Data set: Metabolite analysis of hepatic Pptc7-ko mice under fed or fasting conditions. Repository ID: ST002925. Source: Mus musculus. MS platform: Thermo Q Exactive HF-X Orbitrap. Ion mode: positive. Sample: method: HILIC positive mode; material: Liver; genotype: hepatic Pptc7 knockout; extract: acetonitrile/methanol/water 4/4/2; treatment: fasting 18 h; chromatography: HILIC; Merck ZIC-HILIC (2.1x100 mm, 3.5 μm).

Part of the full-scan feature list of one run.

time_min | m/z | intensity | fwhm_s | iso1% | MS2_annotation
7.34 | 830.5648 | 2.3e7 | 3 | 51 |
7.34 | 856.5798 | 1.3e7 | 3 | 47 |
7.35 | 810.5981 | 1.3e8 | 3 | 50 | PC 38:4, C46H84NO8P [M+H]+
7.35 | 820.5821 | 5.5e6 | 3 | 60 | C47H83NO8P+
7.35 | 844.5237 | 4.4e6 | 5 | 51 |
7.36 | 828.5492 | 3.1e7 | 5 | 50 |
7.37 | 806.5673 | 4.8e8 | 4 | 51 | C46H81NO8P+
7.37 | 796.5816 | 6.1e6 | 3 | 57 |
7.38 | 782.5676 | 5.1e8 | 3 | 48 |
7.38 | 804.5502 | 4.0e7 | 4 | 54 |
7.39 | 820.5222 | 4.6e6 | 3 | 46 | C42H81KNNaO8P+
7.41 | 786.5980 | 1.7e8 | 3 | 47 | PC 36:2, C44H84NO8P [M+H]+
7.41 | 754.5358 | 5.3e6 | 6 | 52 |
7.42 | 756.5521 | 1.1e8 | 4 | 49 |
7.42 | 772.5822 | 1.1e7 | 3 | 49 | C43H83NO8P+
7.42 | 778.5348 | 8.3e6 | 5 | 43 | C42H78NO8P [M+Na]+
7.42 | 770.5666 | 5.1e6 | 3 | 54 | C43H80NO8P [M+H]+
7.42 | 184.0729 | 7.7e6 | 7 | 6 | C5H15NO4P+
7.43 | 758.5676 | 1.0e9 | 3 | 47 | C42H81NO8P+
7.44 | 780.5499 | 7.9e7 | 6 | 48 | C42H80NO8P [M+Na]+
7.44 | 744.5525 | 8.9e6 | 3 | 47 | C41H78NO8P [M+H]+
7.44 | 796.5226 | 8.9e6 | 4 | 54 |
7.45 | 732.5520 | 3.7e7 | 3 | 44 |
7.45 | 730.5364 | 1.3e7 | 3 | 44 |
7.46 | 734.5673 | 3.1e7 | 3 | 41 |
7.47 | 424.3410 | 4.8e7 | 7 | 29 | C25H46NO4+
7.47 | 181.0281 | 2.9e7 | 36 | 7 |
7.47 | 199.9986 | 1.5e7 | 14 | 7 |
7.47 | 222.0545 | 1.0e7 | 36 | - |
7.47 | 199.0008 | 9.9e6 | 14 | - |
7.48 | 400.3412 | 8.1e7 | 5 | 26 | C23H46NO4+
7.48 | 398.3256 | 4.8e7 | 6 | 27 | CAR 16:1, C23H43NO4 [M+H]+
7.48 | 422.3243 | 9.6e6 | 5 | 23 |
7.48 | 394.2933 | 4.5e6 | 9 | 25 | C23H40NO4+
7.50 | 396.3100 | 9.3e6 | 7 | 26 | CAR 16:2, C23H41NO4 [M+H]+
7.51 | 146.0186 | 7.0e6 | 22 | - |
7.51 | 222.0045 | 6.3e6 | 12 | - |
7.53 | 370.2944 | 2.0e7 | 8 | 23 |
7.53 | 245.1854 | 8.9e6 | 5 | 12 |
7.54 | 372.3100 | 3.0e7 | 8 | 23 |
7.54 | 721.5053 | 1.1e7 | 25 | 51 |
7.54 | 368.2787 | 5.6e6 | 8 | 23 | CAR 14:2, C21H37NO4 [M+H]+
7.64 | 344.2787 | 1.0e7 | 6 | 21 |
7.65 | 663.4524 | 6.4e6 | 70 | - | Tris(2,4-di-tert-butylphenyl)phosphate, C42H63O4P [M+H]+
7.69 | 149.0183 | 2.8e7 | 8 | 4 |
7.69 | 105.0425 | 8.8e6 | 34 | 5 |
7.69 | 190.0447 | 4.8e6 | 8 | 6 |
7.72 | 158.1537 | 4.1e7 | 5 | 10 |
7.75 | 426.3568 | 2.2e8 | 3 | 28 | C25H48NO4+
7.75 | 448.3396 | 2.0e7 | 5 | 28 | C27H46NO4+
7.75 | 428.3729 | 5.7e6 | 3 | 38 |
7.77 | 424.3411 | 1.9e8 | 3 | 28 | C25H46NO4+
7.77 | 176.1278 | 4.1e7 | 4 | 9 | C8H18NO3+
7.77 | 446.3232 | 1.5e7 | 3 | 28 |
7.77 | 412.3412 | 4.9e6 | 3 | 25 | CAR 17:1, C24H45NO4 [M+H]+
7.79 | 400.3412 | 3.6e8 | 3 | 26 | C23H46NO4+
7.79 | 422.3244 | 3.8e7 | 4 | 25 |
7.79 | 420.3078 | 1.4e7 | 3 | 24 |
7.79 | 398.3257 | 2.0e8 | 3 | 25 | CAR 16:1, C23H43NO4 [M+H]+
7.79 | 394.2936 | 1.5e7 | 5 | 25 | C23H40NO4+
7.79 | 813.6825 | 1.0e7 | 3 | 52 | C47H94N2O6P+
7.81 | 396.3101 | 5.7e7 | 3 | 24 | CAR 16:2, C23H41NO4 [M+H]+
7.81 | 135.0027 | 1.7e7 | 6 | 3 |
7.81 | 386.3256 | 1.3e7 | 3 | 24 | CAR 15:0, C22H43NO4 [M+H]+
7.82 | 370.2945 | 1.2e8 | 4 | 24 |
7.82 | 392.2772 | 8.0e6 | 3 | 28 |
7.83 | 482.3233 | 4.8e6 | 4 | 27 |
7.84 | 372.3101 | 1.8e8 | 3 | 23 |
7.84 | 164.0559 | 3.6e7 | 6 | 6 |
7.85 | 368.2789 | 3.5e7 | 3 | 23 | CAR 14:2, C21H37NO4 [M+H]+
7.87 | 524.3703 | 2.8e7 | 4 | 29 | LPC 18:0, C26H54NO7P [M+H]+
7.87 | 546.3522 | 7.9e6 | 4 | 31 |
7.88 | 703.5736 | 2.2e7 | 3 | 43 |
7.88 | 522.3550 | 1.1e7 | 5 | 29 |
7.88 | 454.2919 | 9.8e6 | 3 | 21 | LPE 16:0, C21H44NO7P [M+H]+
7.88 | 725.5554 | 5.5e6 | 3 | 40 |
7.89 | 520.3394 | 2.1e7 | 4 | 28 | LPC 18:2, C26H50NO7P [M+H]+
7.89 | 542.3209 | 6.9e6 | 4 | 32 | C26H50NO7P [M+Na]+
7.89 | 366.2618 | 4.5e6 | 3 | 23 |
7.90 | 344.2788 | 4.9e7 | 3 | 21 |
7.90 | 342.2632 | 2.1e7 | 3 | 19 | CAR 12:1, C19H35NO4 [M+H]+
7.91 | 496.3389 | 1.1e8 | 4 | 26 | LPC 16:0, C24H50NO7P [M+H]+
7.91 | 518.3209 | 3.2e7 | 4 | 26 | LPC 16:0, C24H50NO7P [M+Na]+
7.91 | 205.1543 | 1.3e7 | 4 | 10 |
7.91 | 118.1227 | 8.9e6 | 8 | 7 | C6H16NO+
7.95 | 104.9925 | 1.1e7 | 11 | - |
7.95 | 186.9950 | 6.5e6 | 10 | 5 |
7.96 | 150.0945 | 2.5e7 | 5 | 6 | C6H16NOS+
7.96 | 544.3385 | 9.1e6 | 4 | 31 |
7.99 | 316.2476 | 7.5e7 | 2 | 18 | CAR 10:0, C17H33NO4 [M+H]+
7.99 | 522.3550 | 7.6e6 | 3 | - | LPC 18:1, C26H52NO7P [M+H]+
8.00 | 314.2319 | 1.7e7 | 3 | 18 | CAR 10:1, C17H32NO4 [M]+
8.00 | 386.2893 | 5.8e6 | 4 | 26 |
8.01 | 520.3390 | 2.3e7 | 3 | 29 |
8.05 | 442.3518 | 1.6e7 | 3 | 27 | CAR 18:1;O, C25H47NO5 [M+H]+
8.05 | 568.3388 | 4.4e6 | 4 | 33 | LPC 22:6, C30H50NO7P [M+H]+
8.07 | 544.3385 | 9.5e6 | 5 | 32 | LPC 20:4, C28H50NO7P [M+H]+
8.07 | 144.9819 | 8.5e6 | 5 | 4 |
8.09 | 440.3362 | 1.4e7 | 3 | 24 | CAR 18:2;O, C25H45NO5 [M+H]+
8.10 | 414.3205 | 7.8e7 | 3 | 25 | CAR 16:1;O, C23H43NO5 [M+H]+
8.10 | 524.3701 | 7.3e7 | 3 | 29 | LPC 18:0, C26H54NO7P [M+H]+
8.10 | 416.3362 | 7.0e7 | 3 | 26 | CAR 16:0;O, C23H45NO5 [M+H]+
8.10 | 522.3548 | 3.4e7 | 2 | 28 | LPC 18:1, C26H52NO7P [M+H]+
8.10 | 546.3522 | 7.9e6 | 3 | 31 |
8.10 | 400.3414 | 7.7e6 | 11 | 29 | C23H46NO4+
8.10 | 426.3569 | 6.8e6 | 11 | 29 | C25H48NO4+
8.10 | 398.3257 | 5.4e6 | 11 | 22 | C23H44NO4 [M]+
8.10 | 372.3101 | 5.1e6 | 11 | - |
8.10 | 424.3412 | 5.1e6 | 11 | 25 | C25H46NO4+
8.10 | 360.2736 | 5.0e6 | 6 | - |
8.10 | 358.2579 | 4.5e6 | 5 | 16 |
8.11 | 288.2163 | 1.3e8 | 2 | 16 |
8.12 | 520.3391 | 7.4e7 | 3 | 29 | LPC 18:2, C26H50NO7P [M+H]+
8.12 | 412.3048 | 2.1e7 | 3 | 25 | CAR 16:2;O, C23H41NO5 [M+H]+
8.13 | 386.2892 | 3.1e7 | 3 | 23 |
8.13 | 542.3206 | 2.1e7 | 3 | 30 |
8.14 | 496.3388 | 3.9e8 | 3 | 27 | LPC 16:0, C24H50NO7P [M+H]+
8.14 | 518.3207 | 1.3e8 | 3 | 26 | LPC 16:0, C24H50NO7P [M+Na]+
8.14 | 104.1072 | 9.2e6 | 5 | 5 | C5H14NO [M]+
8.14 | 534.2945 | 8.7e6 | 3 | 27 |
8.14 | 494.3233 | 7.6e6 | 3 | 27 |
8.14 | 384.2735 | 7.4e6 | 5 | 22 |
8.14 | 388.3052 | 5.4e6 | 5 | 27 |
8.16 | 134.1174 | 7.7e6 | 9 | 7 | C6H16NO2+
8.20 | 166.0860 | 3.9e7 | 8 | 10 | C9H12NO2+
8.20 | 120.0808 | 1.6e7 | 8 | 9 | C8H10N+
8.20 | 210.0497 | 4.6e6 | 6 | 9 |
8.24 | 160.1330 | 6.5e6 | 5 | 8 |
8.28 | 118.1228 | 1.3e7 | 7 | 7 | C6H16NO+
8.33 | 260.1852 | 3.0e7 | 4 | 14 |
8.33 | 130.1226 | 7.0e6 | 11 | 7 | C7H16NO+
8.36 | 176.0655 | 1.4e7 | 8 | 7 |
8.37 | 132.1019 | 1.4e8 | 6 | 7 |
8.37 | 173.1282 | 4.5e6 | 6 | 8 | C8H17N2O2+
8.38 | 86.0969 | 3.9e7 | 18 | 6 |
8.40 | 88.0761 | 1.9e7 | 7 | 5 |
8.41 | 160.0754 | 1.1e7 | 3 | 12 |
8.51 | 174.1486 | 1.0e8 | 5 | 10 |
8.53 | 721.5056 | 7.9e6 | 11 | 49 |
8.54 | 205.0968 | 1.2e7 | 5 | 13 | C11H13N2O2+
8.54 | 188.0702 | 9.7e6 | 5 | 12 |
8.55 | 134.1174 | 1.0e7 | 12 | 7 | C6H16NO2+
8.55 | 246.1695 | 8.6e6 | 4 | 11 |
8.56 | 101.0712 | 4.6e6 | 3 | 4 | C4H9N2O+
8.59 | 176.0655 | 8.7e6 | 5 | 7 |
8.67 | 129.1022 | 1.2e7 | 8 | 7 | C6H13N2O+
8.68 | 174.1599 | 4.3e7 | 7 | 9 | C8H20N3O+
8.79 | 186.9950 | 6.3e6 | 49 | 5 |
8.87 | 232.1540 | 2.8e7 | 6 | 12 | C11H22NO4+
8.87 | 150.0581 | 1.1e7 | 6 | 6 | Methionine, C5H11NO2S [M+H]+
8.95 | 104.9926 | 1.0e7 | 67 | - |
8.95 | 105.0426 | 9.1e6 | 69 | 5 |
8.95 | 146.0186 | 6.3e6 | 67 | - |
9.03 | 262.9810 | 5.5e6 | 36 | 6 |
9.04 | 150.1122 | 7.5e6 | 5 | 7 |
9.05 | 144.1017 | 1.7e7 | 7 | 7 |
9.06 | 143.1177 | 6.0e6 | 5 | 8 | C7H15N2O+
9.06 | 126.0913 | 4.6e6 | 5 | 8 | C7H12NO+
9.08 | 148.1329 | 9.1e6 | 7 | 8 | C7H18NO2+
9.09 | 222.0046 | 9.0e6 | 60 | - |
9.16 | 181.0281 | 4.0e7 | 62 | 7 |
9.16 | 165.0507 | 1.4e7 | 60 | - |
9.16 | 222.0545 | 1.2e7 | 60 | 9 |
9.17 | 177.1342 | 5.1e6 | 5 | 6 |
9.20 | 176.1390 | 2.3e7 | 5 | 8 |
9.22 | 181.0943 | 7.9e6 | 6 | 8 |
9.22 | 140.0680 | 2.7e8 | 6 | 5 |
9.22 | 257.1465 | 1.2e8 | 4 | 11 | C10H22N2NaO4+
9.22 | 235.1647 | 1.4e7 | 4 | 13 | C10H23N2O4+
9.22 | 162.0498 | 5.0e6 | 7 | - |
9.23 | 118.0864 | 1.0e9 | 6 | 6 |
9.23 | 156.0418 | 2.0e7 | 5 | 5 |
9.23 | 72.0813 | 1.3e7 | 6 | 4 |
9.23 | 216.0538 | 4.4e6 | 5 | 9 |
9.24 | 221.1855 | 3.6e7 | 5 | 11 |
9.32 | 104.1073 | 9.8e8 | 13 | - | C5H14NO [M]+
9.36 | 105.1105 | 6.0e7 | 13 | 3 |
9.38 | 218.1382 | 1.8e7 | 6 | 11 |
9.40 | 182.0809 | 1.1e7 | 6 | 9 | Tyrosine, C9H11NO3 [M+H]+
9.41 | 134.1174 | 1.9e7 | 7 | 8 | C6H16NO2+
9.46 | 189.0866 | 7.1e6 | 5 | 8 | Aceglutamide, C7H12N2O4 [M+H]+
9.47 | 211.0685 | 7.0e6 | 5 | 7 |
9.48 | 130.0861 | 1.2e7 | 6 | 7 | C6H12NO2+
9.49 | 122.0812 | 9.5e6 | 4 | 4 |
9.53 | 105.0425 | 7.1e6 | 39 | - |
9.55 | 104.9924 | 6.8e6 | 9 | - |
9.62 | 138.0548 | 2.2e7 | 5 | 8 | C7H8NO2+
9.64 | 104.9925 | 6.5e6 | 4 | - |
9.66 | 137.0708 | 7.2e6 | 9 | 9 |
9.66 | 276.1800 | 6.0e6 | 6 | 14 | CAR 6:0;O, C13H25NO5 [M+H]+
9.73 | 204.1340 | 1.6e7 | 7 | 8 | C8H18N3O3+
9.73 | 141.0656 | 6.6e6 | 12 | 7 |
9.74 | 104.0710 | 8.0e7 | 5 | 5 |
9.78 | 116.0708 | 1.6e8 | 5 | 0 |
9.78 | 183.0431 | 1.9e7 | 5 | 4 |
9.78 | 70.0657 | 1.3e7 | 5 | 5 |
9.78 | 117.0740 | 9.2e6 | 5 | 8 |
9.87 | 245.1604 | 2.1e7 | 5 | 11 | C10H21N4O3+
9.88 | 262.1644 | 6.4e7 | 5 | 13 | CAR 5:0;O, C12H23NO5 [M+H]+
9.89 | 168.0434 | 9.0e6 | 4 | 3 |
9.91 | 167.0733 | 7.5e6 | 9 | 8 |
9.97 | 786.1628 | 8.1e6 | 4 | 34 |
10.00 | 106.0865 | 4.8e7 | 8 | 4 | C4H12NO2+
10.00 | 88.0761 | 5.6e6 | 10 | 5 |
10.04 | 120.1019 | 8.8e6 | 6 | 5 | C5H14NO2+
10.04 | 83.0608 | 8.7e6 | 42 | - |
10.08 | 148.0036 | 1.2e7 | 9 | 2 |
10.09 | 523.0471 | 5.1e6 | 7 | 12 |
10.10 | 773.0757 | 4.7e6 | 7 | 19 |
10.12 | 167.0482 | 1.7e8 | 7 | 5 |
10.12 | 251.0361 | 1.5e8 | 6 | 4 |
10.12 | 501.0650 | 5.2e7 | 4 | 13 |
10.12 | 626.0794 | 4.3e7 | 4 | 16 |
10.12 | 143.0483 | 3.4e7 | 7 | 3 |
10.12 | 376.0504 | 1.5e7 | 6 | 8 |
10.12 | 751.0938 | 1.5e7 | 4 | 21 |
10.12 | 876.1081 | 1.3e7 | 4 | 32 |
10.12 | 108.0116 | 7.0e6 | 4 | - |
10.12 | 518.0916 | 4.5e6 | 6 | 16 |
10.12 | 126.0220 | 1.1e9 | 7 | 0 | C2H8NO3S+
10.12 | 127.0252 | 2.5e7 | 7 | - |
10.12 | 127.0212 | 8.3e6 | 7 | - |
10.17 | 144.1017 | 5.2e6 | 9 | - |
10.17 | 145.0493 | 5.1e6 | 8 | 7 | C6H9O4+
10.18 | 85.0288 | 2.2e7 | 8 | 4 |
10.19 | 204.1228 | 1.5e9 | 8 | 10 | C9H18NO4+
10.19 | 226.1045 | 6.2e6 | 4 | - |
10.20 | 288.0740 | 5.5e7 | 4 | 8 | C8H18NO8S+
10.20 | 574.0935 | 1.7e7 | 3 | 19 |
10.21 | 385.1279 | 2.6e7 | 4 | 14 | S-adenosylhomocysteine, C14H20N6O5S [M+H]+
10.21 | 169.9855 | 1.9e7 | 2 | - |
10.21 | 316.9817 | 6.8e6 | 4 | - |
10.21 | 270.0634 | 6.3e6 | 4 | - | C8H16NO7S+
10.21 | 463.9782 | 5.6e6 | 4 | - |
10.21 | 211.0120 | 5.1e6 | 2 | - |
10.21 | 310.0559 | 4.8e6 | 4 | 12 |
10.25 | 104.1072 | 4.0e7 | 21 | 6 | C5H14NO [M]+
10.25 | 120.1019 | 1.3e7 | 9 | 6 | C5H14NO2+
10.26 | 181.0281 | 7.8e6 | 27 | 8 |
10.27 | 248.1489 | 2.2e8 | 7 | 13 | CAR 4:0;O, C11H21NO5 [M+H]+
10.29 | 132.0654 | 3.5e7 | 5 | 6 |
10.29 | 196.0966 | 5.7e6 | 5 | 13 | C10H14NO3+
10.30 | 350.1009 | 6.5e6 | 5 | 13 |
10.31 | 344.2061 | 8.5e7 | 4 | 18 | CAR 10:2;O2, C17H29NO6 [M+H]+
10.32 | 129.0658 | 3.7e7 | 4 | 6 | C5H9N2O2+
10.32 | 130.0862 | 2.1e7 | 3 | 6 | C6H12NO2+
10.32 | 666.1310 | 1.8e7 | 3 | 26 |
10.32 | 342.1905 | 1.2e7 | 6 | 18 | CAR 10:3;O2, C17H27NO6 [M+H]+
10.32 | 188.1278 | 5.7e6 | 5 | 9 | C9H18NO3+
10.32 | 175.1074 | 5.6e6 | 3 | 8 |
10.33 | 120.0656 | 2.5e7 | 5 | 5 |
10.33 | 143.0813 | 7.0e6 | 3 | 7 |
10.33 | 388.2321 | 6.6e6 | 4 | 21 |
10.33 | 136.0616 | 4.5e6 | 6 | 7 |
10.37 | 106.0865 | 6.9e6 | 14 | - | C4H12NO2+
10.38 | 104.0709 | 5.4e7 | 5 | 5 |
10.38 | 255.0970 | 4.5e6 | 6 | 13 | Nicotinamide riboside, C11H15N2O5 [M]+
10.39 | 90.0554 | 5.2e7 | 5 | 0 |
10.39 | 123.0553 | 5.1e6 | 7 | 6 |
10.43 | 270.0636 | 6.9e6 | 6 | 8 |
10.44 | 169.9855 | 6.1e6 | 5 | - |
10.44 | 288.0741 | 5.5e6 | 6 | 9 | C8H18NO8S+
10.48 | 132.0767 | 1.0e9 | 7 | 5 |
10.48 | 263.1457 | 2.5e7 | 4 | 8 |
10.48 | 154.0584 | 2.1e7 | 4 | 5 |
10.48 | 133.0737 | 1.2e7 | 7 | 4 |
10.48 | 136.0479 | 7.0e6 | 4 | 4 |
10.51 | 248.1488 | 2.4e7 | 5 | 11 |
10.53 | 362.2165 | 1.6e7 | 4 | 18 |
10.54 | 114.0663 | 1.5e7 | 15 | 5 |
10.56 | 212.0525 | 2.8e7 | 4 | 8 |
10.56 | 330.1904 | 9.1e6 | 8 | 16 | C16H28NO6+
10.56 | 129.0658 | 1.0e7 | 4 | 5 | C5H9N2O2+
10.59 | 252.0773 | 3.3e7 | 4 | 9 |
10.59 | 288.1007 | 9.1e6 | 4 | 11 | C11H18N3O4S+
10.59 | 810.1318 | 7.7e6 | 4 | 26 | Acetyl-CoA, C23H38N7O17P3S [M+H]+
10.59 | 118.0612 | 5.4e6 | 2 | - |
10.59 | 268.0511 | 4.4e6 | 4 | 8 |
10.60 | 230.0955 | 2.2e8 | 5 | 10 | C9H16N3O2S+
10.60 | 457.1679 | 3.9e7 | 3 | 22 |
10.60 | 186.1057 | 3.5e7 | 4 | 9 |
10.60 | 459.1835 | 1.7e7 | 4 | 19 |
10.60 | 360.2010 | 1.3e7 | 5 | 19 |
10.60 | 244.0746 | 8.2e6 | 4 | 4 | C9H14N3O3S+
10.60 | 152.0486 | 7.4e6 | 5 | 4 |
10.60 | 245.1062 | 5.6e6 | 5 | 9 |
10.60 | 261.1011 | 4.6e6 | 4 | 10 |
10.60 | 337.0992 | 2.7e7 | 3 | 11 |
10.60 | 312.1160 | 1.6e7 | 5 | 14 |
10.60 | 198.1234 | 7.4e6 | 4 | 9 |
10.60 | 127.0324 | 6.6e6 | 4 | 5 |
10.61 | 160.0966 | 4.3e7 | 7 | 8 |
10.61 | 560.0783 | 2.6e7 | 5 | 18 | C15H24N5O14P2+
10.61 | 118.0612 | 1.6e7 | 3 | 3 |
10.62 | 110.0273 | 1.4e8 | 4 | 0 |
10.62 | 269.1160 | 6.9e6 | 3 | 11 |
10.63 | 290.1341 | 1.5e8 | 5 | 12 |
10.63 | 166.0860 | 9.7e6 | 6 | 11 |
10.64 | 176.1027 | 8.8e6 | 4 | 7 |
10.65 | 138.0548 | 8.5e6 | 4 | 10 | C7H8NO2+
10.66 | 608.0879 | 2.0e7 | 3 | 19 |
10.66 | 204.0863 | 1.1e7 | 3 | 10 | C8H14NO5+
10.66 | 186.0758 | 6.6e6 | 4 | 10 |
10.67 | 217.1291 | 1.4e7 | 4 | 9 |
10.67 | 915.1707 | 5.6e6 | 3 | 33 |
10.70 | 308.0905 | 4.3e8 | 5 | 11 |
10.70 | 330.0722 | 2.4e7 | 6 | 10 |
10.70 | 179.0481 | 8.2e6 | 5 | 6 |
10.71 | 615.1737 | 5.4e6 | 4 | 29 |
10.72 | 147.0763 | 5.7e8 | 6 | 6 | C5H10N2O3 [M+H]+
10.72 | 130.0498 | 2.8e8 | 6 | 6 |
10.72 | 84.0448 | 6.3e7 | 6 | 5 |
10.72 | 101.0712 | 7.6e6 | 6 | 4 | C4H9N2O+
10.73 | 171.0761 | 4.3e7 | 6 | 8 | C7H11N2O3+
10.73 | 148.0734 | 4.5e6 | 6 | 7 |
10.74 | 768.1210 | 8.8e6 | 4 | 26 | Coenzyme a, C21H36N7O16P3S [M+H]+
10.75 | 218.1383 | 5.2e7 | 7 | 11 | C10H20NO4+
10.77 | 129.0658 | 6.4e7 | 3 | 5 | C5H9N2O2+
10.78 | 132.0766 | 1.0e8 | 4 | 5 | C4H10N3O2+
10.78 | 176.1278 | 2.8e7 | 6 | 9 | C8H18NO3+
10.78 | 83.0608 | 1.2e7 | 42 | 5 |
10.82 | 146.0922 | 6.5e7 | 4 | 6 | 4-guanidinobutanoic acid, C5H11N3O2 [M+H]+
10.82 | 318.1906 | 5.9e8 | 6 | 17 |
10.82 | 314.1591 | 1.6e7 | 11 | 17 | C15H24NO6+
10.82 | 362.2166 | 1.4e7 | 6 | 20 |
10.82 | 319.1495 | 5.8e6 | 3 | 13 |
10.82 | 396.1677 | 4.8e6 | 4 | 19 |
10.84 | 133.0606 | 1.0e7 | 5 | 5 |
10.85 | 405.0087 | 3.5e7 | 5 | 10 | Uridine 5'-diphosphate, C9H14N2O12P2 [M+H]+
10.85 | 360.2009 | 2.9e7 | 6 | 18 |
10.85 | 714.1142 | 1.2e7 | 4 | 22 |
10.85 | 584.0879 | 1.1e7 | 5 | 21 |
10.85 | 422.0351 | 6.2e6 | 5 | 11 |
10.85 | 589.0434 | 5.0e6 | 5 | 20 | Uridine diphosphate glucose, C15H24N2O17P2 [M+Na]+
10.86 | 104.0709 | 1.6e7 | 4 | 6 | C4H10NO2+
10.86 | 76.0398 | 1.6e7 | 4 | 2 |
10.87 | 358.1852 | 4.8e6 | 5 | 17 |
10.88 | 148.0603 | 4.1e8 | 5 | 6 | C5H9NO4 [M+H]+
10.88 | 130.0498 | 7.4e7 | 6 | 6 |
10.88 | 84.0449 | 4.9e7 | 5 | 5 |
10.88 | 102.0552 | 1.7e7 | 5 | 5 |
10.88 | 171.0761 | 1.4e7 | 6 | 8 | C7H11N2O3+
10.89 | 316.1750 | 1.5e8 | 10 | 17 | CAR 8:2;O2, C15H25NO6 [M+H]+
10.90 | 106.0501 | 9.0e6 | 5 | 3 |
10.91 | 664.1155 | 6.5e7 | 5 | 26 |
10.91 | 134.0447 | 1.1e7 | 4 | 4 |
10.91 | 198.1234 | 5.7e6 | 4 | 9 |
10.92 | 170.0921 | 3.7e7 | 11 | 8 |
10.92 | 124.0869 | 5.4e6 | 11 | 8 | C6H10N3+
10.94 | 123.0553 | 1.2e7 | 7 | 6 |
10.95 | 441.1543 | 5.5e6 | 4 | 19 |
10.97 | 370.0515 | 9.5e6 | 6 | 10 | adenosine 5'-monophosphate, C10H14N5O7P [M+Na]+
10.98 | 348.0698 | 5.8e8 | 4 | 11 |
10.98 | 695.1323 | 3.3e7 | 4 | 25 |
10.98 | 426.0467 | 1.7e7 | 5 | 15 |
10.99 | 353.1114 | 9.3e6 | 4 | 11 |
10.99 | 667.0818 | 7.6e6 | 5 | 20 |
11.00 | 333.1397 | 4.6e7 | 5 | 14 | C12H21N4O7+
11.00 | 136.0616 | 2.7e7 | 7 | 5 |
11.01 | 175.0711 | 6.1e7 | 7 | 7 |
11.01 | 83.0609 | 1.0e7 | 24 | - |
11.01 | 248.0947 | 5.3e6 | 5 | 11 |
11.02 | 156.0766 | 6.5e7 | 4 | 7 |
11.02 | 110.0714 | 1.2e7 | 4 | 5 | C5H8N3+
11.04 | 176.0663 | 1.0e7 | 3 | 5 |
11.07 | 302.1592 | 9.0e6 | 5 | 14 | CAR 7:2;O2, C14H23NO6 [M+H]+
11.07 | 324.0583 | 4.4e6 | 3 | 12 |
11.08 | 185.0918 | 9.3e6 | 6 | - |
11.10 | 176.1027 | 6.1e7 | 5 | 7 | Citrulline, C6H13N3O3 [M+H]+
11.10 | 90.0554 | 3.4e7 | 5 | 3 |
11.10 | 159.0762 | 3.4e7 | 5 | 8 | C6H11N2O3+
11.11 | 162.0759 | 6.5e8 | 6 | 7 |
11.11 | 144.0653 | 1.3e8 | 6 | 7 |
11.11 | 116.0707 | 3.3e7 | 6 | - | C5H10NO2+
11.11 | 98.0604 | 3.1e7 | 6 | 5 | C5H8NO+
11.11 | 198.0846 | 7.2e6 | 3 | 7 | Citrulline, C6H13N3O3 [M+Na]+
11.13 | 334.1854 | 6.4e8 | 6 | 17 | C15H28NO7+
11.14 | 304.1749 | 1.4e8 | 5 | 16 | CAR 7:1;O2, C14H25NO6 [M+H]+
11.14 | 486.1111 | 4.7e6 | 4 | 18 |
11.15 | 378.2115 | 3.5e7 | 4 | 18 |
11.15 | 348.2008 | 7.3e6 | 4 | 18 |
11.16 | 325.0425 | 3.0e7 | 3 | 9 |
11.16 | 649.0781 | 9.6e6 | 3 | 21 | C18H27N4O18P2+
11.16 | 97.0287 | 5.2e6 | 5 | 5 |
11.18 | 118.0864 | 3.0e8 | 4 | 6 |
11.18 | 100.0760 | 4.6e7 | 4 | 5 |
11.18 | 233.1492 | 1.7e7 | 4 | 12 | C10H21N2O4+
11.19 | 87.0445 | 1.1e7 | 4 | 4 |
11.19 | 304.1386 | 4.5e6 | 4 | 15 |
11.20 | 598.0673 | 8.8e6 | 3 | 17 | C15H26N3O18P2+
11.20 | 332.1697 | 7.9e6 | 4 | 16 |
11.21 | 405.0088 | 1.9e7 | 3 | 10 | Uridine 5'-diphosphate, C9H14N2O12P2 [M+H]+
11.23 | 189.1230 | 8.1e6 | 5 | 9 |
11.24 | 162.1123 | 1.6e9 | 8 | - | C7H16NO3+
11.24 | 428.0361 | 9.0e7 | 4 | 11 |
11.24 | 450.0180 | 7.8e6 | 4 | 9 | Adenosine 5'-diphosphate, C10H15N5O10P2 [M+Na]+
11.24 | 163.1094 | 6.6e6 | 8 | - |
11.27 | 163.1155 | 1.2e8 | 8 | 7 |
11.28 | 137.0456 | 8.4e6 | 4 | 6 |
11.29 | 349.0537 | 1.5e7 | 4 | 9 |
